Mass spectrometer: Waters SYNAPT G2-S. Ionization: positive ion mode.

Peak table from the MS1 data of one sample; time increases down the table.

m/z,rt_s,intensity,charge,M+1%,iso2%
267.097,44,1.6e3,-,-,-
319.161,44,1.6e3,-,-,-
112.087,44,1.5e3,-,-,-
272.113,44,1.5e3,-,-,-
243.100,44,1.4e3,-,-,-
186.076,44,1.3e3,-,-,-
203.103,44,1.0e3,-,-,-
291.129,44,8.8e2,-,-,-
251.104,44,6.6e2,-,-,-
136.039,44,6.1e2,-,-,-
315.155,44,6.1e2,-,-,-
214.107,44,5.8e2,-,-,-
192.067,44,5.4e2,-,-,-
144.066,45,4.9e3,-,-,-
230.158,45,4.4e3,-,-,-
289.055,45,4.2e3,-,-,-
283.042,45,2.4e3,-,-,-
264.053,45,2.1e3,-,-,-
112.040,45,2.1e3,-,-,-
156.087,45,1.5e3,-,-,-
226.070,45,1.4e3,-,-,-
188.092,45,1.4e3,-,-,-
196.072,45,1.4e3,-,-,-
146.082,45,1.3e3,-,-,-
314.109,45,1.2e3,-,-,-
333.167,45,8.2e2,-,-,-
122.061,46,6.6e3,-,-,-
241.129,46,5.1e3,-,-,-
136.062,46,4.7e3,-,-,-
303.156,46,3.0e3,-,-,-
208.063,46,2.7e3,-,-,-
124.076,46,2.4e3,-,-,-
102.055,46,2.3e3,-,-,-
110.061,46,2.2e3,-,-,-
533.220,46,2.2e3,-,-,-
246.109,46,1.8e3,-,-,-
288.203,46,1.2e3,-,-,-
256.119,46,1.1e3,-,-,-
359.192,46,7.4e2,-,-,-
220.064,46,5.7e2,-,-,-
270.097,46,4.7e2,-,-,-
290.124,47,3.9e3,-,-,-
135.006,47,2.7e3,-,-,-
127.060,47,2.6e3,-,-,-
172.061,47,1.7e3,-,-,-
148.061,47,1.4e3,-,-,-
244.129,47,1.2e3,-,-,-
226.119,47,1.2e3,-,-,-
137.060,47,1.2e3,-,-,-
150.980,47,1.1e3,-,-,-
231.116,47,1.1e3,-,-,-
303.120,47,9.4e2,-,-,-
167.118,47,7.0e2,-,-,-
134.061,47,6.9e2,-,-,-
161.109,47,4.8e2,-,-,-
245.061,47,4.4e2,-,-,-
174.076,47,3.6e2,-,-,-
469.106,48,7.3e3,-,-,-
312.111,48,7.0e3,-,-,-
517.095,48,6.5e3,-,-,-
210.113,48,6.0e3,-,-,-
291.137,48,6.0e3,-,-,-
224.091,48,5.0e3,-,-,-
113.071,48,3.9e3,-,-,-
115.087,48,3.7e3,-,-,-
201.087,48,3.5e3,-,-,-
180.102,48,2.4e3,-,-,-
257.095,48,2.3e3,-,-,-
316.102,48,2.2e3,-,-,-
220.130,48,2.1e3,-,-,-
296.097,48,1.6e3,-,-,-
225.124,48,1.5e3,-,-,-
140.119,48,1.1e3,-,-,-
308.080,48,1.0e3,-,-,-
246.042,48,9.4e2,-,-,-
147.077,48,6.9e2,-,-,-
248.076,48,4.8e2,-,-,-
274.103,49,5.0e3,-,-,-
165.065,49,4.6e3,-,-,-
459.090,49,4.6e3,-,-,-
443.116,49,4.0e3,-,-,-
158.129,49,3.9e3,-,-,-
227.103,49,3.5e3,-,-,-
370.073,49,3.3e3,-,-,-
430.199,49,3.3e3,-,-,-
171.113,49,3.1e3,-,-,-
227.091,49,2.9e3,-,-,-
240.134,49,2.7e3,-,-,-
203.140,49,2.6e3,-,-,-
262.092,49,2.5e3,-,-,-
135.030,49,2.1e3,-,-,-
199.108,49,1.6e3,-,-,-
303.067,49,1.4e3,-,-,-
273.180,49,1.4e3,-,-,-
199.022,49,1.1e3,-,-,-
174.124,49,9.2e2,-,-,-
136.040,49,8.3e2,-,-,-
218.138,49,5.3e2,-,-,-
243.134,49,4.4e2,-,-,-
261.094,51,6.5e3,-,-,-
304.150,51,5.5e3,-,-,-
261.145,51,5.3e3,-,-,-
217.118,51,4.6e3,-,-,-
208.061,51,4.4e3,-,-,-
122.025,51,4.2e3,-,-,-
205.138,51,3.8e3,-,-,-
243.098,51,3.5e3,-,-,-
162.056,51,3.5e3,-,-,-
253.082,51,3.3e3,-,-,-
166.050,51,2.7e3,-,-,-
313.140,51,2.5e3,-,-,-
152.071,51,2.5e3,-,-,-
275.160,51,2.5e3,-,-,-
273.144,51,2.4e3,-,-,-
231.146,51,2.4e3,-,-,-
438.142,51,2.4e3,-,-,-
227.067,51,2.3e3,-,-,-
319.096,51,2.2e3,-,-,-
295.129,51,2.0e3,-,-,-
228.069,51,1.9e3,-,-,-
140.034,51,1.8e3,-,-,-
204.087,51,1.8e3,-,-,-
210.077,51,1.7e3,-,-,-
189.124,51,1.6e3,-,-,-
170.093,51,1.3e3,-,-,-
258.079,51,1.3e3,-,-,-
246.078,51,6.9e2,-,-,-
245.112,51,5.2e2,-,-,-
151.087,51,5.0e2,-,-,-
201.956,51,4.7e2,-,-,-
213.124,52,7.0e3,-,-,-
399.068,52,6.5e3,-,-,-
383.095,52,5.3e3,-,-,-
210.038,52,5.1e3,-,-,-
180.052,52,4.6e3,-,-,-
170.045,52,4.4e3,-,-,-
167.071,52,4.3e3,-,-,-
138.092,52,3.4e3,-,-,-
245.150,52,3.3e3,-,-,-
617.240,52,3.1e3,-,-,-
198.088,52,2.1e3,-,-,-
326.090,52,1.8e3,-,-,-
243.145,52,1.5e3,-,-,-
253.119,52,1.4e3,-,-,-
212.092,52,9.7e2,-,-,-
264.090,52,8.4e2,-,-,-
282.105,52,6.3e2,-,-,-
149.061,52,5.8e2,-,-,-
156.066,53,6.2e3,-,-,-
220.083,53,6.1e3,-,-,-
264.053,53,4.5e3,-,-,-
233.113,53,3.8e3,-,-,-
184.060,53,3.5e3,-,-,-
200.038,53,3.1e3,-,-,-
223.108,53,2.8e3,-,-,-
218.048,53,2.6e3,-,-,-
354.080,53,1.9e3,-,-,-
152.081,53,1.9e3,-,-,-
370.053,53,1.7e3,1,30,-
306.154,53,1.6e3,-,-,-
260.076,53,1.4e3,-,-,-
178.049,53,1.3e3,-,-,-
472.145,53,1.2e3,-,-,-
528.124,53,9.5e2,-,-,-
250.038,53,9.3e2,-,-,-
308.114,53,9.1e2,-,-,-
275.125,53,8.9e2,-,-,-
201.039,53,8.7e2,-,-,-
107.050,53,7.5e2,-,-,-
387.198,53,7.5e2,-,-,-
202.072,53,7.3e2,-,-,-
215.103,54,4.5e3,-,-,-
182.093,54,4.1e3,-,-,-
225.085,54,3.7e3,-,-,-
214.118,54,3.2e3,-,-,-
284.023,54,3.0e3,-,-,-
156.981,54,2.5e3,-,-,-
169.061,54,2.5e3,-,-,-
143.082,54,2.2e3,-,-,-
347.156,54,2.1e3,-,-,-
100.076,54,2.1e3,-,-,-
154.098,54,2.0e3,-,-,-
332.097,54,1.5e3,-,-,-
226.108,54,1.4e3,-,-,-
319.150,54,1.3e3,-,-,-
272.071,54,1.1e3,-,-,-
259.030,54,1.1e3,-,-,-
583.233,54,9.1e2,-,-,-
256.997,54,7.7e2,-,-,-
350.181,54,7.6e2,-,-,-
374.145,54,4.7e2,-,-,-
258.135,54,3.9e2,-,-,-
338.087,55,5.7e3,-,-,-
119.016,55,4.2e3,-,-,-
356.097,55,3.7e3,-,-,-
180.102,55,2.9e3,-,-,-
398.069,55,2.4e3,-,-,-
329.145,55,2.3e3,-,-,-
143.034,55,2.2e3,-,-,-
223.021,55,1.9e3,-,-,-
